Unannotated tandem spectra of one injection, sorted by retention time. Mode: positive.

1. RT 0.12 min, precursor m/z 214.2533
56.030 5 | 59.943 5 | 66.084 4 | 109.018 6 | 119.889 5 | 155.974 5 | 158.800 5 | 173.013 7 | 176.834 6 | 176.915 6 | 184.982 6 | 194.227 5 | 205.096 39 | 205.838 5 | 214.253 100

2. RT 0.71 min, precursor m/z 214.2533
56.050 4 | 88.907 4 | 92.033 4 | 97.010 5 | 112.023 5 | 134.144 5 | 135.871 4 | 157.071 4 | 189.156 4 | 205.009 5 | 205.085 14 | 205.095 25 | 205.114 7 | 205.194 6 | 207.055 5 | 214.253 100

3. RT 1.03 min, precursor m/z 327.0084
97.970 6 | 98.984 21 | 125.871 6 | 174.992 52 | 178.809 6 | 190.801 5 | 205.000 7 | 205.085 42 | 205.170 8 | 209.267 5 | 224.020 6 | 251.000 100 | 274.276 9 | 283.970 6 | 284.070 24 | 319.977 6

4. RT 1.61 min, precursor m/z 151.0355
84.012 6 | 102.022 6 | 111.010 10 | 112.006 43 | 129.020 19 | 130.017 100 | 148.027 5

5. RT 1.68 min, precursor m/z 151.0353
84.011 6 | 102.022 6 | 111.010 20 | 112.006 46 | 128.019 7 | 129.020 42 | 130.017 100

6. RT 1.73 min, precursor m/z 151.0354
56.081 7 | 59.053 6 | 88.993 7 | 92.889 6 | 110.009 13 | 111.010 44 | 128.019 26 | 129.020 100 | 132.026 7

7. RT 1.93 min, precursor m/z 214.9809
136.967 12 | 154.978 100 | 172.988 28 | 177.994 6 | 205.085 8 | 214.981 21

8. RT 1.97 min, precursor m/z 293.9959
205.001 4 | 205.086 20 | 214.981 24 | 215.982 100 | 232.992 8 | 233.992 35 | 284.069 9

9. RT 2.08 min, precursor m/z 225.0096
146.996 9 | 147.997 28 | 165.007 31 | 166.007 100 | 205.087 11

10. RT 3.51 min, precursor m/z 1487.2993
646.131 12 | 806.938 13 | 1084.935 12 | 1085.618 13 | 1094.476 100 | 1118.933 15 | 1127.629 11 | 1131.711 14 | 1138.440 12 | 1138.698 30 | 1161.813 86 | 1188.169 22 | 1232.736 13 | 1233.137 15 | 1233.242 13 | 1322.714 13 | 1360.067 12 | 1371.429 21 | 1390.620 12 | 1390.914 14 | 1391.025 12 | 1394.388 26 | 1405.795 11 | 1409.606 13 | 1421.202 22 | 1425.095 18 | 1440.837 11 | 1453.850 51

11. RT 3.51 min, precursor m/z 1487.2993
646.116 12 | 806.946 11 | 1085.186 13 | 1085.858 11 | 1094.579 100 | 1094.820 13 | 1118.879 9 | 1127.504 11 | 1131.454 10 | 1131.681 10 | 1138.958 34 | 1161.623 10 | 1161.922 86 | 1162.190 11 | 1188.192 20 | 1232.937 10 | 1233.213 25 | 1360.199 12 | 1390.745 9 | 1391.046 20 | 1394.693 35 | 1405.924 13 | 1409.930 14 | 1421.338 17 | 1425.414 19 | 1438.065 10 | 1441.149 10 | 1453.982 43

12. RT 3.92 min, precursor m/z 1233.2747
373.766 5 | 418.485 7 | 573.490 5 | 618.661 6 | 646.089 12 | 806.948 9 | 841.470 8 | 851.237 6 | 974.457 15 | 1009.523 9 | 1084.764 8 | 1085.766 9 | 1086.444 11 | 1095.198 67 | 1095.312 6 | 1117.236 7 | 1127.823 5 | 1132.470 7 | 1139.206 8 | 1139.568 22 | 1139.850 7 | 1157.964 7 | 1158.118 12 | 1158.513 9 | 1162.578 100 | 1162.793 8 | 1189.046 14 | 1211.608 6

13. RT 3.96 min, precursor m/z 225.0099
146.996 26 | 165.007 100 | 188.022 6 | 205.082 16

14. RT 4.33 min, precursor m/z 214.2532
70.050 4 | 87.914 4 | 91.089 4 | 92.028 5 | 180.921 4 | 197.903 5 | 205.062 6 | 205.084 29 | 205.092 6 | 205.106 5 | 214.253 100

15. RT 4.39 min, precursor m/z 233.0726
53.923 5 | 63.025 5 | 71.892 7 | 102.920 6 | 125.015 27 | 129.823 7 | 160.128 6 | 161.005 6 | 175.888 6 | 175.973 6 | 185.051 100 | 190.887 7 | 203.061 9 | 205.071 8 | 205.083 46 | 208.838 6 | 233.072 91

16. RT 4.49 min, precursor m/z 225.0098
146.996 24 | 165.007 100 | 188.022 5 | 205.001 5 | 205.087 20 | 205.172 5

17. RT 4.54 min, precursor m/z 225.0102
146.996 29 | 165.007 100 | 205.085 19 | 205.171 4

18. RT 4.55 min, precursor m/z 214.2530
60.959 5 | 74.090 4 | 76.062 4 | 115.917 5 | 141.107 4 | 145.844 5 | 159.951 5 | 167.145 4 | 183.083 5 | 205.078 10 | 205.087 33 | 205.109 5 | 205.173 5 | 211.225 5 | 214.253 100

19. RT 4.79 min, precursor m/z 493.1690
145.882 5 | 149.024 6 | 152.995 4 | 162.134 4 | 185.052 9 | 190.984 5 | 203.062 9 | 204.065 7 | 205.001 5 | 205.086 27 | 205.097 5 | 205.105 5 | 205.172 6 | 247.088 100 | 248.092 99 | 271.320 4 | 279.160 6 | 284.069 16

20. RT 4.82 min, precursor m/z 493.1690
133.882 5 | 143.921 5 | 149.024 7 | 153.124 4 | 186.055 7 | 203.063 6 | 205.066 5 | 205.087 31 | 205.107 6 | 205.172 7 | 229.225 6 | 230.157 6 | 247.088 100 | 248.092 98 | 279.159 7 | 279.757 4 | 284.070 16 | 335.199 5 | 343.292 5 | 357.055 5 | 373.273 6 | 381.733 5 | 389.434 6 | 393.483 4 | 418.478 8 | 465.562 5 | 472.422 7 | 480.942 5

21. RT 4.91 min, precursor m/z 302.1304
205.080 7 | 225.010 11 | 257.072 17 | 258.075 100

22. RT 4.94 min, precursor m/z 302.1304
205.079 9 | 225.010 17 | 257.072 15 | 258.076 100 | 284.069 4

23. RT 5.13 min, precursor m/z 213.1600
58.978 13 | 90.927 11 | 94.883 14 | 121.046 13 | 128.172 12 | 135.180 13 | 136.094 12 | 178.898 13 | 188.811 20 | 191.875 12 | 204.997 20 | 205.081 100 | 205.166 26

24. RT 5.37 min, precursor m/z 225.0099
86.918 4 | 105.050 4 | 130.052 6 | 146.996 27 | 157.171 5 | 165.007 100 | 187.789 6 | 188.021 5 | 194.845 4 | 204.994 8 | 205.080 34 | 205.165 7

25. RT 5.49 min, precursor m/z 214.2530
78.890 4 | 79.079 4 | 80.899 5 | 101.141 4 | 132.024 5 | 150.851 4 | 152.945 5 | 153.808 4 | 155.126 4 | 161.032 4 | 164.901 5 | 204.996 7 | 205.070 10 | 205.081 30 | 205.095 10 | 205.166 6 | 214.253 100

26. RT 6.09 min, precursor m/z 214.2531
50.935 5 | 55.944 4 | 56.997 4 | 69.959 5 | 78.887 5 | 85.048 5 | 88.001 5 | 120.900 6 | 130.949 6 | 137.894 5 | 138.912 5 | 140.969 4 | 187.076 5 | 204.998 7 | 205.074 13 | 205.084 31 | 205.107 9 | 214.253 100

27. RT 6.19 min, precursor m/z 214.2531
51.963 4 | 56.976 6 | 66.029 5 | 87.991 5 | 90.877 5 | 135.975 5 | 156.076 6 | 190.955 5 | 204.998 8 | 205.082 34 | 205.167 7 | 207.880 5 | 214.253 100

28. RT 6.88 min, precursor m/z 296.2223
160.097 100 | 205.088 25 | 205.172 4 | 249.865 4 | 284.069 12

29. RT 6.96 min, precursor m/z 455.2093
149.023 6 | 167.112 4 | 205.004 7 | 205.071 4 | 205.090 28 | 205.176 7 | 219.882 4 | 269.073 12 | 271.710 4 | 274.225 5 | 284.070 14 | 311.169 5 | 329.681 5 | 339.720 5 | 339.929 4 | 340.146 26 | 342.125 100 | 373.255 5

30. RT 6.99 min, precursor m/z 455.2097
127.857 4 | 136.833 4 | 149.024 10 | 205.004 7 | 205.073 8 | 205.080 7 | 205.090 27 | 205.103 7 | 205.176 5 | 249.870 5 | 258.024 4 | 269.072 16 | 269.267 5 | 276.312 4 | 284.070 16 | 291.861 5 | 294.063 5 | 302.342 5 | 321.362 5 | 329.681 5 | 335.009 5 | 340.146 25 | 342.125 100 | 398.218 4 | 416.463 5 | 418.467 7 | 450.351 4 | 451.001 4

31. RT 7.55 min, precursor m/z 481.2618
205.079 4 | 205.088 15 | 255.094 8 | 284.069 10 | 368.178 100 | 448.705 4

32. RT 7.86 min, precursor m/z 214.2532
50.942 4 | 51.920 4 | 59.916 5 | 76.911 6 | 96.071 5 | 112.871 5 | 116.943 6 | 119.893 5 | 163.114 5 | 167.191 6 | 195.107 6 | 202.943 5 | 205.003 8 | 205.064 8 | 205.077 14 | 205.087 35 | 205.100 8 | 209.954 5 | 209.960 5 | 214.253 100

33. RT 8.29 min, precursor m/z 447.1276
125.837 5 | 149.024 12 | 160.965 5 | 186.946 4 | 198.920 5 | 202.978 4 | 203.063 10 | 205.085 37 | 205.171 11 | 219.057 12 | 238.122 5 | 245.073 100 | 248.163 7 | 249.900 5 | 252.960 5 | 262.992 5 | 276.303 5 | 279.159 7 | 280.980 5 | 284.070 21 | 287.304 5 | 329.676 7 | 345.979 5 | 378.212 5

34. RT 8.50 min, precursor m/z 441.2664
114.984 5 | 158.967 5 | 185.951 5 | 188.111 6 | 205.067 10 | 205.082 37 | 205.103 9 | 205.167 10 | 232.255 5 | 249.872 5 | 255.890 5 | 258.870 6 | 279.158 9 | 284.069 21 | 302.343 7 | 325.809 5 | 329.701 8 | 340.147 100 | 362.864 5 | 418.458 6 | 435.288 6

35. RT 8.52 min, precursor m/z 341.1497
122.097 67 | 123.100 10 | 196.112 5 | 201.046 48 | 202.050 11 | 205.077 5 | 205.086 15 | 219.057 100 | 220.060 17 | 227.062 19 | 244.089 8 | 245.073 7 | 262.099 48 | 263.103 10 | 271.088 15 | 284.069 9 | 322.135 19 | 323.138 8 | 341.149 55

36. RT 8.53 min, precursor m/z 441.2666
132.114 4 | 149.024 5 | 205.070 10 | 205.080 22 | 205.091 8 | 205.167 4 | 233.148 4 | 249.888 4 | 274.253 4 | 284.070 12 | 305.913 4 | 329.698 4 | 340.146 100 | 418.500 6

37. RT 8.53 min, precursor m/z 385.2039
113.075 5 | 123.985 5 | 149.024 9 | 180.181 7 | 204.999 9 | 205.061 8 | 205.084 36 | 205.098 7 | 214.095 4 | 216.852 6 | 273.810 7 | 274.253 7 | 279.159 9 | 284.070 19 | 295.748 6 | 302.363 7 | 308.736 5 | 340.146 100 | 341.150 9 | 373.291 8

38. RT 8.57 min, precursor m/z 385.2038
102.994 5 | 115.127 4 | 121.919 5 | 149.023 10 | 198.058 5 | 205.078 28 | 205.089 4 | 205.163 8 | 279.158 6 | 284.070 13 | 340.146 100 | 341.150 10 | 373.289 5

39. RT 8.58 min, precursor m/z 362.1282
113.036 5 | 123.072 5 | 125.957 5 | 126.965 5 | 156.101 4 | 161.890 6 | 204.994 6 | 205.060 7 | 205.080 34 | 205.089 8 | 205.097 7 | 205.165 7 | 236.247 5 | 239.820 5 | 247.962 5 | 284.070 22 | 324.855 5 | 330.726 5 | 337.338 5 | 356.333 4 | 362.128 100

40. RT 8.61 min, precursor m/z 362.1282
124.108 5 | 155.147 6 | 157.094 5 | 202.989 5 | 205.061 9 | 205.070 8 | 205.073 8 | 205.084 33 | 205.096 8 | 222.009 6 | 274.281 5 | 284.069 19 | 293.872 6 | 335.063 7 | 362.128 100

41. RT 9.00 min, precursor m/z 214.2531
53.078 5 | 58.048 5 | 136.012 6 | 136.915 5 | 139.952 6 | 142.132 5 | 142.848 6 | 168.074 5 | 204.998 9 | 205.083 44 | 205.096 8 | 205.168 10 | 214.253 100

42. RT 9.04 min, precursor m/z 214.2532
66.097 5 | 66.950 5 | 104.122 4 | 111.063 6 | 118.000 5 | 187.885 6 | 205.017 5 | 205.067 10 | 205.082 37 | 205.097 6 | 205.167 6 | 214.253 100

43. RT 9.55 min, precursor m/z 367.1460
186.055 5 | 203.062 82 | 204.065 100 | 205.080 18 | 284.070 10

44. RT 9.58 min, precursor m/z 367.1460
186.055 5 | 203.062 90 | 204.065 100 | 205.070 5 | 205.078 15 | 284.070 7

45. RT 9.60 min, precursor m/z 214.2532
51.045 8 | 58.981 5 | 71.082 5 | 77.107 5 | 93.904 6 | 106.143 5 | 194.908 6 | 197.192 7 | 205.066 6 | 205.077 44 | 205.162 8 | 214.253 100

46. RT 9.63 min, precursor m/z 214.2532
67.923 5 | 103.965 6 | 109.884 6 | 122.837 6 | 141.168 5 | 145.964 6 | 155.892 7 | 185.143 6 | 189.192 5 | 204.994 6 | 205.069 14 | 205.079 41 | 205.098 8 | 214.253 100

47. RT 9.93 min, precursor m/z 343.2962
85.024 5 | 85.976 6 | 87.084 5 | 104.144 5 | 108.085 6 | 121.010 5 | 123.136 7 | 138.906 6 | 153.164 6 | 158.089 6 | 188.065 5 | 201.786 6 | 204.995 8 | 205.072 16 | 205.079 37 | 205.089 10 | 240.232 100 | 249.905 7 | 268.000 6 | 272.913 5 | 284.069 18 | 316.044 5 | 329.694 11 | 335.040 6

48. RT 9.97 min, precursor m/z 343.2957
83.055 5 | 99.956 5 | 117.930 8 | 168.836 5 | 202.844 5 | 205.072 11 | 205.081 34 | 230.765 5 | 240.232 100 | 249.898 7 | 264.233 5 | 284.070 20 | 315.291 5 | 319.844 6 | 321.210 6 | 325.724 6 | 338.773 6

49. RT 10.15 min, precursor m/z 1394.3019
373.292 8 | 472.449 8 | 646.165 11 | 806.924 11 | 841.457 9 | 974.401 11 | 974.503 8 | 1009.637 9 | 1064.984 8 | 1086.293 12 | 1094.809 13 | 1094.931 88 | 1099.243 7 | 1116.959 9 | 1138.924 13 | 1139.419 33 | 1158.000 8 | 1162.299 100 | 1186.316 9 | 1209.464 7 | 1233.221 28 | 1233.361 13 | 1233.530 8 | 1337.629 13 | 1366.471 16 | 1371.941 11 | 1390.982 24 | 1391.193 11

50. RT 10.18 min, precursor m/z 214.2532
50.994 7 | 68.060 6 | 111.900 5 | 122.877 6 | 129.049 6 | 139.084 5 | 155.152 6 | 157.148 7 | 165.916 8 | 190.776 6 | 204.996 9 | 205.066 9 | 205.081 43 | 205.097 12 | 205.155 6 | 205.166 8 | 214.253 100

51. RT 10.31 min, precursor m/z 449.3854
127.978 5 | 175.024 5 | 204.991 9 | 205.057 8 | 205.076 37 | 205.096 7 | 205.161 8 | 225.196 100 | 249.882 7 | 279.160 6 | 284.070 18 | 371.851 6 | 383.771 6 | 398.878 6 | 407.969 5 | 423.111 5

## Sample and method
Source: Chlorella sorokiniana
Mass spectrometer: LTQ Orbitrap
Sample: extract: butanol; material: culture
Data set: Thesis - Chapter 3: Extraction Solvent
